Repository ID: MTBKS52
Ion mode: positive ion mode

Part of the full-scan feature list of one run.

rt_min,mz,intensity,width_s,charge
16.72,704.667,5.2e1,5,-
16.72,702.664,5.1e1,5,-
16.72,565.528,5.0e1,5,-
16.72,600.525,4.9e1,7,-
16.72,643.562,4.5e1,7,-
16.72,691.646,3.2e1,4,-
16.72,544.469,2.7e1,7,-
16.72,495.453,2.1e1,4,-
16.72,149.929,2.1e1,22,-
16.72,723.604,1.7e1,4,-
16.72,401.279,1.4e1,5,-
16.72,105.954,1.2e1,6,-
16.72,301.145,1.2e1,3,-
16.73,563.525,5.3e1,8,-
16.73,558.487,4.1e1,12,-
16.73,702.854,3.1e1,14,-
16.73,699.620,2.4e1,5,-
16.73,478.426,2.1e1,5,-
16.73,695.574,1.5e1,3,-
16.73,721.704,1.9e1,3,-
16.73,938.741,1.5e1,4,-
16.74,676.652,6.3e1,5,-
16.74,574.521,6.1e1,5,-
16.74,688.641,5.7e1,7,-
16.74,563.513,5.7e1,13,-
16.74,656.592,5.3e1,8,-
16.74,555.558,4.9e1,2,-
16.74,598.616,3.5e1,8,-
16.74,507.448,3.3e1,6,-
16.74,710.657,3.3e1,4,-
16.74,486.493,1.8e1,4,-
16.75,355.277,2.9e1,3,-
16.75,500.511,2.3e1,4,-
16.75,870.764,1.9e1,7,-
16.76,633.589,6.0e1,3,-
16.76,520.472,5.9e1,10,-
16.76,642.567,5.6e1,6,-
16.76,566.866,4.8e1,5,-
16.76,732.710,4.2e1,3,-
16.76,613.518,3.3e1,5,-
16.76,497.472,2.0e1,6,-
16.76,449.350,1.6e1,5,-
16.77,660.620,7.6e1,17,-
16.77,614.538,6.5e1,16,-
16.77,651.634,5.3e1,5,-
16.77,716.665,4.2e1,6,-
16.77,549.491,3.5e1,4,-
16.77,533.468,3.1e1,5,-
16.78,664.653,7.6e1,10,-
16.78,591.540,7.0e1,11,-
16.78,406.317,5.9e1,4,-
16.78,508.471,5.7e1,15,-
16.78,566.875,5.0e1,13,-
16.78,572.497,4.5e1,7,-
16.78,697.620,2.7e1,4,-
16.78,694.718,2.4e1,4,-
16.78,703.670,2.2e1,10,-
16.78,136.014,1.9e1,10,-
16.79,682.620,4.6e1,4,-
16.79,570.572,4.3e1,8,-
16.79,641.574,4.2e1,6,-
16.79,671.596,3.9e1,7,-
16.79,770.842,1.9e1,5,-
16.79,741.843,1.6e1,3,-
16.79,429.212,1.5e1,5,-
16.79,645.582,5.5e1,4,-
16.79,492.436,2.8e1,10,-
16.79,513.497,2.3e1,7,-
16.79,491.424,1.7e1,7,-
16.79,456.441,1.5e1,4,-
16.79,488.358,1.5e1,7,-
16.79,798.745,1.4e1,4,-
16.79,429.310,1.4e1,4,-
16.80,605.558,7.2e1,15,-
16.80,672.634,5.7e1,3,-
16.80,629.562,5.3e1,4,-
16.80,546.486,4.4e1,5,-
16.80,559.476,3.7e1,3,-
16.80,750.700,2.3e1,7,-
16.80,502.421,1.7e1,5,-
16.81,621.585,7.7e1,11,-
16.81,647.611,6.5e1,4,-
16.81,569.571,4.6e1,5,-
16.81,615.534,4.3e1,5,-
16.81,535.487,4.3e1,8,-
16.81,657.578,3.9e1,6,-
16.81,143.065,2.0e1,16,-
16.81,147.930,2.0e1,7,-
16.81,442.425,1.3e1,4,-
16.81,763.486,1.3e1,4,-
16.82,666.654,7.6e1,9,-
16.82,541.543,3.1e1,8,-
16.82,570.458,2.8e1,5,-
16.82,103.953,2.1e1,5,-
16.82,462.845,1.4e1,5,-
16.83,623.613,7.2e1,8,-
16.83,635.594,6.8e1,9,-
16.83,659.606,5.1e1,3,-
16.83,643.584,4.7e1,7,-
16.83,517.430,3.2e1,4,-
16.83,485.373,2.6e1,4,-
16.84,567.541,6.3e1,5,-
16.84,688.650,5.5e1,4,-
16.84,556.549,4.2e1,3,-
16.84,708.687,4.1e1,3,-
16.84,687.616,3.9e1,9,-
16.84,527.523,3.1e1,9,-
16.84,717.684,3.0e1,4,-
16.84,438.385,1.9e1,5,-
16.84,574.517,7.6e1,14,-
16.84,553.537,5.9e1,20,-
16.84,587.502,5.5e1,8,-
16.84,680.677,5.0e1,7,-
16.84,399.296,4.0e1,6,-
16.85,549.496,5.0e1,14,-
16.85,629.551,4.9e1,17,-
16.85,684.627,4.5e1,5,-
16.85,494.452,4.0e1,11,-
16.85,689.663,3.7e1,4,-
16.85,545.464,3.2e1,5,-
16.85,497.481,2.0e1,2,-
16.86,621.597,7.4e1,6,-
16.86,672.623,6.3e1,4,-
16.86,565.533,6.1e1,9,-
16.86,521.464,3.8e1,9,-
16.86,627.548,3.6e1,5,-
16.86,732.721,3.1e1,4,-
16.86,550.163,2.7e1,3,-
16.86,744.719,2.6e1,8,-
16.86,505.431,2.6e1,5,-
16.87,537.155,6.9e1,5,-
16.87,579.557,6.0e1,5,-
16.87,534.477,5.5e1,8,-
16.87,702.658,5.3e1,13,-
16.87,546.493,5.3e1,5,-
16.87,665.640,4.7e1,4,-
16.87,496.471,4.1e1,8,-
16.87,691.663,3.5e1,4,-
16.87,625.614,3.4e1,5,-
16.87,667.576,3.3e1,6,-
16.87,514.524,2.8e1,6,-
16.87,736.747,2.1e1,5,-
16.87,738.650,1.8e1,4,-
16.88,616.555,7.7e1,5,-
16.88,686.633,5.7e1,8,-
16.88,506.450,4.8e1,12,-
16.88,511.498,2.8e1,4,-
16.88,136.019,2.3e1,5,-
16.88,464.397,1.6e1,6,-
16.88,772.714,1.5e1,4,-
16.89,560.503,6.4e1,18,-
16.89,637.616,5.4e1,11,-
16.89,537.499,5.1e1,5,-
16.89,704.686,4.4e1,4,-
16.89,575.396,2.4e1,4,-
16.89,755.679,1.7e1,4,-
16.90,540.523,7.5e1,4,-
16.90,593.559,7.4e1,23,-
16.90,589.524,6.3e1,6,-
16.90,661.623,5.5e1,11,-
16.90,615.549,4.7e1,4,-
16.90,671.603,4.0e1,4,-
16.90,542.539,3.9e1,6,-
16.90,732.704,3.6e1,6,-
16.90,484.463,2.5e1,5,-
16.90,401.932,2.3e1,10,-
16.90,676.642,7.5e1,3,-
16.90,362.918,6.1e1,9,-
16.90,685.602,3.8e1,9,-
16.90,756.692,2.7e1,6,-
16.90,468.430,2.1e1,5,-
16.91,487.362,4.7e1,3,-
16.91,556.558,3.8e1,9,-
16.91,528.531,3.5e1,11,-
16.91,726.655,2.9e1,6,-
16.92,635.601,7.2e1,6,-
16.92,628.566,6.5e1,13,-
16.92,589.533,5.9e1,8,-
16.92,659.595,5.7e1,7,-
16.92,684.617,4.9e1,5,1
16.92,673.619,4.4e1,8,-
16.92,698.633,3.6e1,5,-
16.92,634.855,3.4e1,7,-
16.92,693.693,3.3e1,4,-
16.92,559.474,2.7e1,5,-
16.92,760.739,2.7e1,4,-
16.92,557.576,2.0e1,3,-
16.92,711.638,1.7e1,4,-
16.92,170.089,1.4e1,4,-
16.93,672.630,6.3e1,5,-
16.93,734.753,4.4e1,3,-
16.93,547.474,4.2e1,5,-
16.93,470.460,2.4e1,7,-
16.93,491.415,2.1e1,4,-
16.93,495.459,2.0e1,5,-
16.93,147.927,1.9e1,6,-
16.94,661.632,5.8e1,4,-
16.94,539.518,4.9e1,5,-
16.94,663.649,4.7e1,6,-
16.94,498.487,4.2e1,7,-
16.94,496.478,4.1e1,5,-
16.94,720.695,4.1e1,4,-
16.94,157.079,4.0e1,21,-
16.94,570.473,3.6e1,5,-
16.94,313.225,2.9e1,15,-
16.94,452.418,1.6e1,4,-
16.95,540.533,7.6e1,11,-
16.95,605.568,7.3e1,8,-
16.95,560.507,6.7e1,6,-
16.95,591.548,6.6e1,10,-
16.95,647.610,6.0e1,5,-
16.95,577.524,5.8e1,6,-
16.95,601.533,5.5e1,3,-
16.95,643.565,5.1e1,7,-
16.95,512.508,5.0e1,4,-
16.95,508.478,4.4e1,4,-
16.95,583.583,3.8e1,4,-
16.95,703.653,3.4e1,4,-
16.95,737.666,1.9e1,6,-
16.95,877.826,1.9e1,5,-
16.95,465.409,1.4e1,4,-
16.95,642.578,5.4e1,8,-
16.95,716.673,4.2e1,5,-
16.95,326.864,2.9e1,3,-
16.95,511.485,2.8e1,6,-
16.95,103.953,2.2e1,4,-
16.95,543.536,1.7e1,5,-
16.95,401.269,1.4e1,5,-
16.96,605.554,7.3e1,7,-
16.96,621.591,6.9e1,7,-
16.96,619.569,6.1e1,4,-
16.96,537.513,5.2e1,2,-
16.96,626.539,4.2e1,3,-
16.96,706.692,4.1e1,5,-
16.96,643.578,4.1e1,5,-
16.96,556.571,3.5e1,5,-
16.96,713.650,2.0e1,4,-
16.96,464.407,1.9e1,4,-
16.96,743.685,1.7e1,5,-
16.97,574.510,6.8e1,4,-
16.97,593.571,6.7e1,9,-
16.97,587.511,4.6e1,9,-
16.97,414.263,4.1e1,7,-
16.97,543.454,2.3e1,4,-
16.97,468.446,2.2e1,4,-
16.97,489.403,1.5e1,9,-
16.98,684.632,5.0e1,5,-
16.98,391.279,3.7e1,6,-
16.98,732.730,3.5e1,2,-
16.98,103.959,1.7e1,5,-
16.99,702.844,3.9e1,12,-
16.99,545.467,2.5e1,2,-
16.99,136.022,2.3e1,5,-
17.01,240.231,2.2e1,3,-
17.01,303.294,5.4e1,4,-
17.01,558.486,3.9e1,6,-
17.01,211.162,3.8e1,3,-
17.01,686.421,2.7e1,4,-
17.02,652.651,7.4e1,6,-
17.02,226.179,6.3e1,3,-
17.02,702.669,5.1e1,9,-
17.02,573.488,4.9e1,8,-
17.02,175.141,2.9e1,5,-
17.02,374.296,2.7e1,3,-
17.03,520.475,5.2e1,9,-
17.03,193.155,3.9e1,4,-
17.03,689.641,3.6e1,4,-
17.03,466.431,2.7e1,4,-
17.03,877.827,1.9e1,3,-
17.03,478.434,1.9e1,6,-
17.04,551.518,6.6e1,16,-
17.04,597.596,6.2e1,4,-
17.04,496.471,5.4e1,8,-
17.04,758.726,2.9e1,7,-
17.05,663.636,7.6e1,6,-
17.05,684.617,5.0e1,4,-
17.05,720.713,4.1e1,4,-
17.05,802.760,2.7e1,6,-
17.05,102.082,2.6e1,5,-
17.05,357.249,2.1e1,5,-
17.05,769.677,1.4e1,3,-
17.06,651.643,6.9e1,14,-
17.06,534.488,6.8e1,11,-
17.06,601.519,5.4e1,9,-
17.06,583.594,4.9e1,5,-
17.06,482.449,4.1e1,5,-
17.06,541.553,3.2e1,4,-
17.06,754.695,2.8e1,5,-
17.06,147.932,2.5e1,4,-
17.06,103.954,2.4e1,30,-
17.06,543.435,2.1e1,4,-
17.06,327.237,1.7e1,4,-
17.06,504.430,2.7e1,6,-
17.06,462.855,1.3e1,5,-
17.07,642.573,7.2e1,4,-
17.07,669.596,5.3e1,6,-
17.07,625.617,5.2e1,5,-
17.07,722.594,3.7e1,5,-
17.08,496.479,5.4e1,4,-
17.08,744.695,5.0e1,5,-
17.08,682.602,4.7e1,4,-
17.08,731.686,3.9e1,6,-
17.08,681.588,3.8e1,5,-
17.08,401.933,2.8e1,8,-
17.09,565.533,7.7e1,14,-
17.09,708.687,6.0e1,6,-
17.09,583.585,5.7e1,5,-
17.09,657.577,5.4e1,11,-
17.09,838.819,4.4e1,5,-
17.09,497.471,3.6e1,6,-
17.09,391.269,2.6e1,4,-
17.09,711.632,2.4e1,5,-
17.09,906.799,2.4e1,4,-
17.09,773.771,2.4e1,11,-
17.09,493.431,2.1e1,8,-
17.09,294.935,1.4e1,4,-
17.10,692.690,7.6e1,3,-
17.10,643.573,6.8e1,11,-
17.10,629.552,6.5e1,6,-
17.10,655.573,6.1e1,6,-
17.10,487.361,6.0e1,6,-
17.10,685.623,5.3e1,12,-
17.10,974.797,2.2e1,6,-
17.11,546.484,7.1e1,28,-
17.11,694.678,6.9e1,11,-
17.11,696.634,6.1e1,5,-
17.11,583.577,5.6e1,4,-
17.11,673.623,5.5e1,4,-
17.11,532.468,5.2e1,24,-
17.11,585.490,4.4e1,4,-
17.11,571.467,3.9e1,5,-
17.11,841.764,2.4e1,4,-
17.12,611.609,6.9e1,10,-
17.12,670.609,6.8e1,9,-
17.12,443.327,6.2e1,4,-
17.12,547.477,5.9e1,14,-
17.12,584.591,5.6e1,14,-
17.12,718.689,5.5e1,22,-
17.12,625.525,4.6e1,4,-
17.12,605.878,3.2e1,10,-
17.12,1006.726,1.6e1,4,-
17.12,531.404,7.1e1,6,-
17.12,677.641,6.8e1,6,-
17.12,368.384,6.6e1,6,-
17.12,494.456,4.8e1,15,-
17.12,559.484,4.5e1,6,-
17.12,518.451,4.5e1,12,-
17.12,570.458,3.8e1,4,-
17.12,517.439,2.6e1,7,-
17.12,478.425,2.6e1,7,-
17.12,462.841,2.2e1,9,-
17.12,745.734,1.9e1,7,-
17.12,438.371,1.8e1,2,-
17.13,665.660,6.4e1,9,-
17.13,533.472,4.6e1,6,-
17.13,494.461,4.1e1,3,-
17.13,517.428,3.1e1,9,-
17.13,481.440,2.1e1,8,-
17.14,512.502,7.2e1,4,1
17.14,615.543,6.6e1,16,-
17.14,537.502,6.4e1,4,-
17.14,558.485,6.1e1,12,-
17.14,572.508,6.0e1,4,-
17.14,684.621,5.7e1,3,-
17.14,679.643,5.6e1,6,-
17.14,561.499,5.3e1,8,-
17.14,506.452,4.9e1,12,-
17.14,693.691,4.4e1,5,-
17.14,492.445,4.4e1,7,-
17.14,480.435,3.7e1,4,-
17.14,742.687,3.6e1,5,-
17.14,507.449,3.2e1,2,-
17.14,452.408,2.4e1,5,-
17.14,447.893,2.3e1,12,-
17.14,1074.699,2.3e1,4,-
17.15,675.636,6.9e1,5,-
17.15,706.689,6.3e1,5,-
17.15,626.531,4.8e1,3,-
17.15,742.699,4.1e1,6,-
17.15,545.457,4.1e1,13,-
17.15,530.818,3.0e1,4,-
17.15,408.346,2.2e1,4,-
17.15,197.971,1.9e1,5,-
17.15,411.342,1.9e1,3,-
17.15,294.926,1.6e1,5,-
17.15,112.111,1.3e1,3,-
17.16,663.630,6.6e1,3,-
17.16,441.295,5.3e1,6,-
17.16,401.933,4.3e1,4,-
17.16,542.543,4.3e1,10,-
17.16,715.668,4.0e1,5,-
17.16,619.424,3.6e1,4,-
17.16,571.587,2.7e1,7,-
17.16,542.442,2.1e1,4,-
17.17,563.517,7.2e1,8,-
17.17,508.469,6.3e1,20,-
17.17,557.451,3.6e1,6,-
17.17,713.634,3.4e1,12,-
17.17,575.392,3.2e1,4,-
17.17,537.898,3.1e1,5,-
